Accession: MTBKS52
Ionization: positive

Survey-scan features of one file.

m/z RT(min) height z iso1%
114.968 0.06 1.2e1 - -
217.866 0.07 2.0e0 - -
118.944 0.08 1.0e1 - -
115.973 0.08 1.0e1 - -
126.951 0.08 4.1e0 - -
112.961 0.09 9.8e0 - -
135.938 0.09 8.1e0 - -
125.979 0.10 5.1e0 - -
101.040 0.11 3.0e0 - -
242.896 0.11 2.0e0 - -
236.960 0.13 4.1e0 - -
186.959 0.14 3.2e1 - -
281.062 0.14 5.1e0 - -
100.962 0.14 2.1e0 - -
128.956 0.15 3.8e1 - -
131.938 0.15 3.0e0 - -
107.961 0.17 8.1e0 - -
182.963 0.18 7.1e0 - -
101.041 0.19 4.1e0 - -
101.961 0.19 4.1e0 - -
140.992 0.19 4.1e0 - -
131.991 0.19 3.0e0 - -
142.969 0.20 1.2e1 - -
129.058 0.20 2.0e0 - -
163.109 0.21 7.1e0 - -
101.041 0.21 4.1e0 - -
163.954 0.22 7.7e0 - -
130.972 0.23 4.2e1 - -
115.968 0.23 9.1e0 - -
149.974 0.26 8.6e0 - -
117.935 0.27 2.2e1 - -
159.967 0.27 8.3e0 - -
114.969 0.29 1.3e1 - -
258.887 0.29 1.1e1 - -
186.954 0.30 1.8e1 - -
114.078 0.30 1.0e1 - -
130.969 0.31 4.3e1 - -
135.953 0.31 1.1e1 - -
111.022 0.31 9.1e0 - -
143.963 0.32 2.3e1 - -
